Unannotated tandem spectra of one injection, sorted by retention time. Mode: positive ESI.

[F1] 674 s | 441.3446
#Ion m/z,Intensity
158.9664,57
161.0206,49
178.9786,53
191.8241,51
193.1937,57
217.1052,41
218.9330,46
226.9449,67
239.9018,46
283.7058,47
304.1648,42
306.8916,48
315.1483,54
321.6991,41
329.3797,42
344.2109,51
353.3989,46
371.1643,63
373.1490,40
390.2082,54
407.0911,41
421.8263,53
438.2220,39
438.4388,45
438.5037,999
439.1517,40
439.5070,615
439.7775,57

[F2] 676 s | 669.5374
#Ion m/z,Intensity
101.1143,251
132.9864,216
136.1144,276
226.8439,261
226.9514,999
235.1363,256
310.9096,256
362.9274,216
397.2275,226
419.2817,226
430.9060,251
431.9229,241
485.3423,226
498.9025,256
584.3912,256
584.4778,251
595.1351,216
598.3487,226
634.8692,211
658.9739,221
666.7211,351
666.9750,261
667.1212,251
667.2899,241
667.4007,231
667.4689,246
667.6697,226
668.0065,361

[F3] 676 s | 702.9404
#Ion m/z,Intensity
88.9314,94
113.0715,94
129.9855,85
158.9623,250
174.0860,87
226.9498,999
294.9355,135
361.3279,83
362.9242,206
430.9113,541
431.9153,308
432.9180,85
453.2957,87
467.5240,114
498.8968,148
522.4378,83
563.4899,100
615.2715,94
625.4778,96
661.2954,87
669.4701,266
669.9645,152
671.2819,90
683.1314,92
698.4782,94
700.6660,92
700.7786,94
701.4081,165

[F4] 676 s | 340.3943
#Ion m/z,Intensity
97.0612,594
135.1132,648
162.1684,824
162.9067,675
188.8578,756
190.9257,527
219.2118,783
249.1965,607
270.9783,594
271.1258,527
271.8997,607
273.1364,648
283.2756,567
315.1101,513
338.3356,999

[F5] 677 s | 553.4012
#Ion m/z,Intensity
158.9661,22
254.2804,29
255.2842,23
362.9230,23
385.1463,20
441.2131,100
442.2225,31
497.2788,999
498.2781,373
499.2879,64
538.3071,24
550.6237,227
551.0416,32
551.3489,68
551.6305,99

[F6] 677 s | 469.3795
#Ion m/z,Intensity
132.9888,66
155.8646,97
158.9608,90
200.9662,76
203.0555,85
226.9519,73
265.9524,131
268.9316,82
289.9638,73
303.1024,83
315.1474,69
329.1797,78
396.4825,85
399.2096,73
402.2334,64
410.7760,74
421.1791,76
448.2973,69
455.2091,96
465.8183,83
465.9980,64
466.3116,69
466.5326,999
466.8337,179
467.2992,113
467.3316,143
467.5351,764
467.7998,74

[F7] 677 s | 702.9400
#Ion m/z,Intensity
146.9927,86
158.9629,440
172.0988,99
226.9491,999
227.0450,84
271.0866,110
277.1792,86
294.9450,114
307.1489,88
362.9257,316
430.9088,711
432.9620,84
498.9030,335
501.3440,92
521.5562,84
566.8910,200
634.8768,144
666.4442,86
669.4657,312
669.9424,168
669.9755,105
670.0712,99
670.4401,86
683.3972,118
699.4888,94
699.6733,101
700.0523,116
701.3901,131

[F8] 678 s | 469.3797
#Ion m/z,Intensity
129.9871,51
211.8471,39
214.9842,35
226.9601,131
232.1358,40
242.2879,67
265.9625,61
267.9770,40
281.9250,37
286.9968,36
315.1534,39
336.9260,36
337.2456,51
353.7967,40
365.0956,40
371.1056,35
388.8567,35
401.2214,37
421.7279,36
444.3716,37
465.3834,41
466.3137,39
466.5330,999
467.2685,57
467.3173,59
467.3759,60
467.5359,703
467.8027,39

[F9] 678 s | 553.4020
#Ion m/z,Intensity
141.9626,44
142.0931,56
226.9467,55
276.1142,48
283.2666,60
298.3492,48
346.9521,49
352.9096,48
362.9275,43
364.1835,55
375.0919,51
385.1564,45
420.8782,45
437.9552,54
442.2218,84
442.2932,48
461.3326,49
490.4390,44
497.2762,999
498.2831,371
499.2822,118
500.2885,51
538.3116,79
550.6280,678
551.3611,235
551.6313,318
551.7079,48
551.8228,54

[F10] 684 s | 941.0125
#Ion m/z,Intensity
158.9613,77
174.8306,77
175.0385,77
181.9541,78
195.0903,75
216.9320,86
218.9181,87
220.2274,82
226.9499,460
275.1065,96
294.9473,77
331.9235,80
362.9175,95
430.9149,112
472.8813,82
494.5649,999
495.5688,430
496.5810,166
508.5852,96
517.3801,89
522.5887,316
523.5978,132
566.3160,80
566.8925,93
587.9833,84
629.2242,82
711.1030,73
723.3296,73

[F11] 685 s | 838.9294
#Ion m/z,Intensity
158.9672,168
160.9601,94
172.1179,107
226.9523,999
228.9498,94
291.1853,128
354.1704,100
362.9247,226
369.2032,107
409.3795,107
430.9118,326
433.7720,109
441.4657,113
443.2740,104
495.3532,96
498.9018,168
563.4979,121
564.4951,107
566.8871,228
585.4619,170
634.8757,285
700.4349,98
702.8712,447
703.8572,143
703.9155,113
705.8441,109
770.8630,113
835.4818,128

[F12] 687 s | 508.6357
#Ion m/z,Intensity
135.0702,76
158.9643,123
165.1304,73
226.9531,144
242.2755,71
243.9450,85
254.2756,73
256.3011,87
301.9931,104
304.8967,120
318.0017,93
371.1664,90
398.1828,79
403.2103,81
415.4383,79
433.1675,81
438.2468,82
439.1494,112
441.2994,130
443.3373,100
467.8930,84
469.3310,999
470.1873,130
470.3380,345
476.4729,77
477.2682,84
506.3142,84
506.5590,119

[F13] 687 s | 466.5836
#Ion m/z,Intensity
226.9549,999
228.9546,398
242.2823,786
265.9613,398
266.8127,504
268.1961,378
284.8171,378
285.8357,408
288.0067,378
308.3238,378
343.1897,340
353.8113,349
396.4135,417
398.3059,446
399.1942,388
399.2518,368
427.2687,340
430.2853,398
450.4685,466
453.3666,388
463.2971,330
463.3538,563
463.7663,495
464.1773,349
464.3697,368
464.5058,388
464.5394,631
464.7858,456

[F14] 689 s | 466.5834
#Ion m/z,Intensity
159.9663,339
189.0036,304
206.0163,365
207.1061,495
226.9491,999
243.2874,382
259.0287,374
264.1142,356
265.9644,278
330.1674,339
357.1462,443
385.1883,443
421.8752,330
436.5114,400
445.1273,374
449.3699,374
463.2242,339
463.2913,626
464.3075,565

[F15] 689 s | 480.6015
#Ion m/z,Intensity
95.0875,815
132.9893,753
140.1403,569
242.2935,738
243.9475,799
254.2750,753
266.9649,784
269.9747,584
305.1477,569
310.8864,553
336.0298,600
343.1298,738
400.3810,676
411.0478,584
412.1217,676
419.2224,553
439.3893,768
441.2939,999
446.1987,538
446.7874,692
466.0340,707
478.5063,676
478.7508,538

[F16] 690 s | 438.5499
#Ion m/z,Intensity
114.0094,500
201.0788,675
214.2001,729
214.2578,621
226.9498,378
236.8966,486
242.2917,661
270.3215,500
282.3198,702
301.1664,594
329.2569,580
350.2744,594
371.1620,999
374.1601,513
399.8676,500
435.1571,500
435.3813,513
436.2122,526

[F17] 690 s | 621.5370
#Ion m/z,Intensity
173.0852,536
181.0426,561
207.0919,390
211.0590,739
226.9379,374
226.9600,398
252.2955,382
258.1104,447
268.2966,455
282.3152,780
309.1989,406
311.2946,593
312.2985,398
335.1950,382
340.3570,796
341.3727,683
351.2062,520
353.8405,398
407.2712,999
409.2543,390
421.2856,577
450.3389,487
484.3498,374
573.3524,455
603.4612,414
603.5181,406
618.5134,536
619.4582,764

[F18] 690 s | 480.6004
#Ion m/z,Intensity
141.1671,322
156.1710,263
226.2459,263
229.2764,322
240.2664,289
242.2820,322
256.2635,237
269.3016,349
277.1306,237
284.3029,250
294.9441,283
408.8840,270
422.8775,270
441.2972,999
442.2876,335
447.0639,237
461.6836,256
464.5145,250
465.1410,263
478.5060,217

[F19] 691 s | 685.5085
#Ion m/z,Intensity
115.1148,382
158.9614,523
164.9177,265
218.7649,270
226.9561,458
230.9396,247
237.1292,294
242.9244,294
362.9232,241
411.2170,282
414.8653,235
431.3663,265
462.8599,253
477.3581,259
482.5334,241
499.9161,229
518.2677,306
535.2709,247
549.3291,229
619.2096,270
619.7000,247
620.3987,259
621.4651,705
621.9711,247
627.6273,253
643.5269,253
668.5800,276
683.4335,999

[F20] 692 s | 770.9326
#Ion m/z,Intensity
90.9797,96
106.9974,93
141.9033,83
158.9636,339
217.1079,87
219.0594,96
226.9489,999
263.1188,87
339.1890,91
346.1925,83
362.9219,453
371.1630,93
385.1256,91
413.2697,87
430.9109,366
430.9696,141
459.2702,89
498.1555,87
498.8972,143
535.6089,102
566.8893,228
634.8791,116
668.9918,89
702.8422,91
705.4991,91
751.4575,85
768.5334,214
769.4031,87

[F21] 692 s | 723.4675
#Ion m/z,Intensity
65.8926,168
158.9606,260
195.0624,198
226.9515,234
277.1444,172
371.1630,176
378.8903,161
422.8830,168
430.9052,194
454.9641,168
463.2538,165
516.8053,172
534.2585,238
535.2676,977
536.2791,845
573.2374,161
605.2654,304
639.2678,190
685.4302,999
685.5444,190
686.4352,626
687.4415,249
695.3868,176
705.2031,168
719.8157,198
721.4446,253
721.4863,344
721.6687,161

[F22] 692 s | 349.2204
#Ion m/z,Intensity
182.0131,642
216.9232,928
279.9503,945
310.1953,999
334.9287,642
347.1397,589
347.1841,428
347.2264,714

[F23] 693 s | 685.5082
#Ion m/z,Intensity
161.0078,175
185.1355,195
226.9420,267
241.1670,167
252.1909,151
315.1572,175
379.9059,219
394.2754,219
430.9203,167
470.3269,175
479.4213,155
498.9242,167
507.2761,163
517.0767,151
527.2041,151
538.2097,167
587.3993,151
615.5009,155
620.9044,275
621.4675,263
622.4743,175
631.9773,179
643.4662,163
681.6053,231
682.5358,179
683.4296,999
683.5292,195
683.7373,167

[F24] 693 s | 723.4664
#Ion m/z,Intensity
135.0695,120
141.9246,90
152.0793,111
217.1225,90
226.9502,260
253.8148,113
329.1229,90
365.7689,100
422.8874,100
430.9103,90
435.2479,102
439.9983,90
495.5736,128
497.3207,109
507.3658,94
534.2592,173
535.2704,739
536.2693,292
591.4531,90
630.4823,113
657.3591,105
683.9304,122
685.4311,999
686.4438,438
688.6900,100
705.4725,90
720.8209,128
721.4639,179

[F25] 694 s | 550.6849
#Ion m/z,Intensity
191.0853,313
226.9513,374
227.9545,457
243.9403,297
254.2734,328
256.2645,313
269.1045,389
298.3438,999
299.3512,305
311.9564,381
315.9870,305
326.3908,335
337.1202,320
345.2330,351
362.9035,343
460.3826,313
479.1801,335
481.2498,343
490.4307,343
492.5287,328
508.5390,442
520.3113,351
547.3560,374
547.4078,389
548.3541,473
548.5803,343
548.6133,320
548.8151,397

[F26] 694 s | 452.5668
#Ion m/z,Intensity
107.0053,652
120.9891,555
151.1428,485
179.9860,555
217.9232,541
226.9545,555
231.1385,513
240.2616,527
384.9955,583
385.1754,652
404.8038,513
411.0219,610
415.2126,638
433.4796,541
449.3597,999
450.2767,430
450.3643,652
450.4065,583

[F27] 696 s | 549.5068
#Ion m/z,Intensity
149.0581,380
162.1482,333
165.1217,313
189.8493,340
251.1924,652
263.2471,326
267.2729,406
268.2889,286
283.3159,353
298.3423,999
337.0946,293
391.3658,306
419.3905,500
434.4042,539
435.4183,526
443.0120,326
466.4008,300
481.2567,313
483.3305,500
497.2726,380
519.4855,306
524.2911,300
532.4695,346
545.9647,300
546.3701,380
547.3554,539
547.4280,373
547.8655,380

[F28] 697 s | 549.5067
#Ion m/z,Intensity
215.0928,303
226.9513,436
235.1664,309
243.9462,333
270.2435,303
298.3437,478
301.1393,278
314.3425,291
327.3571,309
335.3155,278
363.3206,285
382.4365,375
391.3564,424
405.3521,291
419.3850,381
466.4433,339
475.4066,357
483.3775,278
484.3759,285
489.7530,339
497.2849,587
518.4310,297
519.4371,369
546.5029,381
546.5588,297
547.3516,285
547.4344,999
547.8333,291

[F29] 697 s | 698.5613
#Ion m/z,Intensity
158.9624,754
179.0697,176
226.9522,972
235.1256,237
275.1633,165
289.1628,172
311.2857,168
369.2418,153
401.3142,184
420.8957,256
422.2441,157
430.9121,738
459.2417,168
465.0732,153
498.9012,398
566.8845,999
611.9135,157
627.4645,195
629.5131,237
630.3743,172
657.4669,161
669.4827,176
687.4966,214
688.4884,195
695.4717,390
695.5318,314
696.0024,157
696.4868,367

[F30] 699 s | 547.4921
#Ion m/z,Intensity
158.9643,412
176.1599,546
243.9388,618
266.2247,618
268.2972,443
277.1777,515
291.1830,474
292.1828,463
292.2086,618
293.2111,484
299.3670,556
311.9303,566
342.0294,474
342.1362,484
430.8843,474
475.2488,432
477.3728,443
481.2638,669
481.3554,484
498.5082,443
513.2436,504
519.2849,463
523.2197,463
544.5477,453
545.3653,999
545.4501,587
545.4939,422
545.5547,566

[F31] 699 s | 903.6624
#Ion m/z,Intensity
226.9507,999
362.9261,210
430.9153,270
431.9384,113
498.8990,267
503.9441,99
520.2513,117
531.8268,104
535.2654,102
537.2625,115
538.2512,95
566.8767,210
625.2607,104
626.2582,139
634.8789,283
656.6358,97
667.5278,97
683.4120,97
701.2790,124
702.8636,217
770.8621,104
806.6898,97
807.6114,117
859.6829,108
900.7298,110
900.7819,157
901.6201,99
901.6978,99

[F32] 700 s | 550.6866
#Ion m/z,Intensity
158.9642,436
160.9249,436
185.0819,369
232.1334,420
254.2786,470
280.2940,361
281.0743,512
282.3135,327
296.2517,487
298.3442,604
299.3426,470
313.1862,378
320.8648,378
325.2970,327
414.2666,386
424.1806,378
431.3922,353
462.5014,319
466.9333,420
469.3274,369
481.2609,806
485.4001,436
503.2335,327
508.5312,378
508.5438,504
537.0575,327
546.9402,336
548.4435,999

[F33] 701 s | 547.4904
#Ion m/z,Intensity
158.9642,435
183.2103,423
226.9486,740
256.2564,447
273.1400,494
298.3416,505
299.3460,999
303.2323,517
353.3246,576
388.8537,482
435.2616,470
466.8086,470
478.2511,482
481.2522,447
483.0593,576
483.3556,423
487.3555,423
508.5308,623
532.4002,411
544.5208,600
545.3109,482
545.3738,964
545.5668,834

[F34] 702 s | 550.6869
#Ion m/z,Intensity
224.1733,338
254.2852,315
262.2548,417
281.9322,307
282.3233,574
296.3473,315
298.3409,999
299.3401,432
416.9641,330
441.2983,323
443.2864,393
451.2455,409
464.5148,393
471.3297,417
481.3633,330
483.3433,307
484.9635,448
485.3011,315
485.3948,928
492.5532,315
508.5428,566
520.3729,409
533.4518,432
540.3274,362
547.3680,338
547.4539,393
548.3183,315
548.8357,315

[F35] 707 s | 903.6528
#Ion m/z,Intensity
146.1166,99
158.9644,183
200.9438,97
226.9505,999
227.9739,110
292.9588,115
294.9325,214
301.2119,115
308.3273,99
362.9265,282
430.9056,309
485.0605,99
494.5853,117
499.3570,108
532.3499,104
537.2264,106
538.2391,104
542.5880,101
566.8890,169
587.2167,158
588.2889,124
625.0739,124
625.2784,156
634.8826,345
702.8560,253
770.8480,144
771.0734,120
838.8257,115

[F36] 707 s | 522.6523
#Ion m/z,Intensity
45.9955,199
132.9897,211
166.1576,176
187.0340,187
226.9530,265
249.1732,199
252.8744,301
268.3081,183
270.3145,999
272.6964,183
282.3220,211
320.8640,183
322.8754,180
323.2081,211
324.0208,211
350.6927,191
456.2998,183
474.3079,230
479.8764,187
483.3399,180
485.7976,207
517.6672,187
517.8846,269
519.2734,304
520.3224,304
520.4240,215
520.5233,265
520.5782,738

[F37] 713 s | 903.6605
#Ion m/z,Intensity
156.9889,84
226.9530,999
227.9511,188
265.0678,84
291.1882,93
294.9383,133
357.1600,86
362.9336,196
403.4560,97
421.2489,103
430.9178,213
439.2047,103
470.0113,86
498.9134,198
520.3125,89
533.2988,99
537.2263,97
562.2592,108
566.9000,89
626.2709,150
634.8831,156
646.5544,93
647.3796,95
702.8707,152
770.8557,131
771.8504,166
901.5339,122
901.6630,105

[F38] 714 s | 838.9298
#Ion m/z,Intensity
158.9658,224
226.9532,999
291.1956,177
294.9405,81
302.7065,61
362.9258,165
389.0979,58
430.9161,344
432.9405,54
494.1239,52
498.8956,117
503.2495,62
522.6151,58
544.4913,52
565.2462,53
566.8907,537
576.1265,52
585.4476,92
586.4487,68
601.4473,60
604.0827,55
634.8771,218
693.4544,52
702.8643,430
703.8699,114
704.8472,53
744.0001,59
770.8558,105

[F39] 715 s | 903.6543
#Ion m/z,Intensity
149.9962,113
158.9672,202
226.9514,999
242.1830,98
242.9362,104
284.2670,104
294.9396,153
295.9510,104
362.9272,278
365.1467,124
395.2462,118
430.9174,384
464.9925,102
480.1778,100
498.9076,178
565.4807,100
573.2496,104
617.3569,102
634.8716,144
635.8953,98
702.8570,98
703.8653,189
733.5007,98
767.8233,95
770.8644,120
899.5530,113
901.5223,118
901.6881,113

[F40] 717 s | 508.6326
#Ion m/z,Intensity
158.0194,386
158.9665,283
163.1134,303
184.1623,296
214.1333,276
216.1123,379
226.2520,324
226.9481,730
256.2692,999
257.2922,283
268.2674,262
276.9518,269
282.2998,379
284.2991,468
298.3205,310
313.0872,283
371.1570,414
381.1955,317
417.2447,331
441.0934,338
462.3383,269
462.7492,255
463.4131,345
469.3298,289
476.4765,386
505.5656,289
506.4958,579
506.5716,455

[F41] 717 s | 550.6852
#Ion m/z,Intensity
187.0607,257
225.0771,222
254.2807,321
255.2917,245
280.9605,204
283.2268,240
283.3173,286
298.3494,234
309.2746,210
312.3200,210
354.8935,210
430.9220,228
464.9266,210
479.9015,204
482.2543,280
484.3615,234
494.5648,216
507.5370,257
508.5468,964
509.5448,999
547.3167,298
548.3042,269
548.3584,263
548.5787,181

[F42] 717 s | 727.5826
#Ion m/z,Intensity
206.0937,69
279.2618,64
325.0706,72
331.2933,72
335.2608,84
353.0550,63
362.9257,74
413.3755,63
420.8869,67
427.1652,71
446.9056,80
456.8558,69
459.2027,74
462.9077,64
474.2679,61
481.4723,61
485.4106,66
492.9772,67
518.8077,71
634.8635,74
645.4629,61
681.8143,63
685.4363,999
685.5408,98
686.4337,609
698.4871,67
706.5631,66
725.0493,71

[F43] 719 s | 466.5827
#Ion m/z,Intensity
214.1539,580
226.2763,568
226.9494,999
235.1298,518
240.2815,457
242.2808,851
259.1158,518
265.9605,716
296.2860,753
332.0222,531
399.0449,518
409.9962,481
419.3211,555
423.2221,617
445.3887,432
463.3837,444
464.2195,432
464.2919,432
464.5240,383

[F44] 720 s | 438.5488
#Ion m/z,Intensity
139.0311,347
158.9646,372
186.8981,347
210.0791,313
242.2924,432
243.9392,338
265.9687,381
301.2056,432
324.9282,457
354.1265,330
369.2311,372
371.1596,999
371.2224,330
377.3017,372
381.2202,372
393.3494,330
399.2486,330
436.4553,381

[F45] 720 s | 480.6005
#Ion m/z,Intensity
135.0542,455
165.1665,422
190.9493,655
206.8723,455
216.9243,533
230.2518,477
242.2791,433
256.2634,999
272.0169,688
276.9561,444
281.2251,411
314.6679,400
406.2339,422
420.4557,555
430.2738,677
441.2998,655
442.3054,611
445.7762,578
463.4901,488
464.5242,600
465.5249,411
477.2344,488
477.3632,455
478.2740,411
478.5102,555

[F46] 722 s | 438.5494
#Ion m/z,Intensity
214.2541,670
263.1306,644
271.3190,539
345.1778,512
348.3575,578
371.1595,999
372.1635,591
373.1548,604
376.2212,473
436.7142,604

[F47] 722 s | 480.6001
#Ion m/z,Intensity
142.9424,671
146.1173,642
162.9366,628
171.0605,557
226.9504,713
240.2766,600
256.2992,514
257.1028,685
330.8428,514
343.2213,571
371.1622,600
396.1897,543
413.2730,728
420.3019,699
438.5045,756
441.3039,999
450.5130,514
463.5018,543
464.5391,528
477.3097,528
478.5059,600

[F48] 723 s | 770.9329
#Ion m/z,Intensity
146.1154,74
158.9638,251
159.9694,71
195.0017,70
226.9516,999
227.9549,268
228.9514,68
236.1439,82
242.9263,71
268.9786,70
277.1873,74
295.9331,74
301.2033,76
327.1553,77
362.9296,300
371.1694,80
385.9158,70
404.9142,70
430.9157,412
498.9001,306
499.9097,110
504.8731,85
528.4307,88
566.8973,235
634.8661,107
641.8532,70
702.8546,141
705.4924,71

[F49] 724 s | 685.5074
#Ion m/z,Intensity
115.1036,345
158.9642,689
203.0268,246
226.9451,331
277.1853,288
298.9102,246
299.1649,267
303.1400,331
313.0536,359
358.2020,316
362.9184,218
379.9254,218
475.3404,316
489.3398,267
494.5636,239
515.8894,316
521.1326,288
522.5647,373
532.5295,281
537.3166,267
566.9197,281
583.8664,246
613.3472,429
628.5720,274
682.2935,260
682.6561,281
683.4311,999
683.8941,232

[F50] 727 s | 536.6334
#Ion m/z,Intensity
106.9524,456
120.1005,378
149.1343,407
226.9544,475
227.9528,407
265.9633,369
277.1841,427
279.7745,378
284.2955,999
299.9007,407
318.7982,446
324.3214,437
335.2903,378
336.9226,485
340.9736,427
420.8466,378
445.6532,398
459.4420,456
479.8933,456
492.3560,378
494.5521,398
502.3008,446
524.8184,388
533.3179,378
533.3742,485
534.3374,398
534.4488,398
534.5664,631

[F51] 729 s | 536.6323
#Ion m/z,Intensity
158.9590,272
226.9535,303
265.9644,280
270.2823,318
284.2953,999
286.2963,409
291.0709,325
316.7991,318
327.2954,310
333.1324,424
357.0713,288
363.2047,325
407.2680,295
426.7786,333
430.9495,378
450.2988,280
451.7908,272
465.3854,325
482.2586,348
493.5517,303
505.2573,272
517.5845,295
520.5634,303
521.5265,303
533.2908,288
533.4178,424
534.5681,916
534.8729,325

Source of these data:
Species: Cyanobacteria
MS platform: maXis
Preparation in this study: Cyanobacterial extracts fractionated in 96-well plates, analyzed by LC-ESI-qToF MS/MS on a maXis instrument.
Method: LC-ESI-qToF MS/MS, maXis
Project: Cyanobacteria
Repository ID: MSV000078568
